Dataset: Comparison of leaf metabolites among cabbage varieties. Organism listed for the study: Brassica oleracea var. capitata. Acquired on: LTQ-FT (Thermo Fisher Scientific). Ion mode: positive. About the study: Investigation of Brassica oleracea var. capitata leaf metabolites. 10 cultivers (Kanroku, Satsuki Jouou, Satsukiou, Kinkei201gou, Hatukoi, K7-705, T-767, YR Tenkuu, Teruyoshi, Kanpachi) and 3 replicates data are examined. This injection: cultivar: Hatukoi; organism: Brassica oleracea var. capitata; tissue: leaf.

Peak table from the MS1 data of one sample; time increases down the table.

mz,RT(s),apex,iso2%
324.125,1371,1.2e4,-
610.211,1373,1.5e4,-
306.091,1375,2.0e4,-
914.320,1375,8.8e3,-
914.371,1377,5.0e4,-
323.121,1377,5.0e4,-
323.117,1377,3.2e4,-
812.420,1377,1.5e4,-
306.095,1379,3.1e4,-
411.139,1379,2.8e4,-
394.113,1379,2.8e4,-
249.205,1379,1.4e4,-
376.042,1380,4.2e4,-
541.281,1383,2.1e4,-
380.037,1383,1.6e4,-
320.112,1383,1.6e4,-
727.259,1385,1.6e4,-
818.914,1387,2.3e4,-
199.029,1387,1.1e4,-
236.184,1389,6.2e4,-
493.117,1389,1.4e4,-
308.000,1389,1.3e4,-
249.206,1393,1.7e4,-
198.185,1396,1.0e4,-
142.097,1398,1.5e4,-
772.300,1398,1.4e4,-
773.289,1398,1.0e4,-
772.250,1400,5.9e4,-
531.187,1400,2.9e4,-
1188.033,1400,2.2e4,-
1102.621,1400,8.1e3,-
336.107,1402,1.4e4,-
249.206,1404,1.8e4,-
1104.705,1404,7.7e3,-
224.185,1406,1.4e4,-
1118.764,1406,1.4e4,-
657.264,1406,1.0e4,-
545.943,1406,9.5e3,-
611.262,1406,9.1e3,-
309.997,1408,1.1e4,-
142.097,1408,1.0e4,-
223.506,1408,8.7e3,-
469.353,1411,5.5e4,-
551.351,1411,2.3e4,-
469.339,1413,1.1e4,-
207.159,1413,8.4e3,-
382.029,1417,2.1e4,-
308.000,1419,1.4e4,-
742.219,1419,1.3e4,-
235.183,1421,5.0e4,-
224.185,1421,1.8e4,-
376.043,1424,3.7e4,-
723.213,1426,4.0e4,-
249.206,1426,1.7e4,-
811.901,1426,1.1e4,-
324.206,1426,1.0e4,-
380.038,1428,1.3e4,-
294.264,1428,9.2e3,-
811.877,1434,8.1e3,-
249.206,1439,1.6e4,-
198.185,1439,9.1e3,-
811.439,1439,8.6e3,-
772.266,1441,2.8e4,-
609.235,1441,8.2e3,-
1102.621,1441,7.6e3,-
727.363,1443,9.3e3,-
531.170,1445,2.8e4,-
378.039,1446,4.2e4,-
610.273,1448,1.9e4,-
1147.756,1448,1.7e4,-
381.035,1451,2.4e4,-
199.029,1451,1.3e4,-
540.594,1451,9.1e3,-
223.508,1451,8.3e3,-
142.097,1457,1.0e4,-
551.351,1459,2.2e4,-
657.265,1459,1.0e4,-
381.035,1461,3.0e4,-
613.210,1461,9.0e3,-
198.185,1463,1.1e4,-
834.407,1463,1.1e4,-
1102.621,1466,1.0e4,-
249.206,1468,1.6e4,-
294.264,1470,1.1e4,-
195.087,1470,9.0e3,-
834.910,1470,8.1e3,-
457.290,1472,4.8e4,-
501.093,1472,2.4e4,-
267.236,1474,8.8e3,-
470.357,1476,2.6e4,-
308.000,1476,1.7e4,-
382.029,1477,2.4e4,-
224.185,1477,2.0e4,-
459.222,1480,2.9e4,-
378.039,1482,4.6e4,-
819.416,1482,1.3e4,-
278.045,1484,8.9e3,-
541.280,1486,2.0e4,-
309.997,1486,1.3e4,-
834.407,1486,1.2e4,-
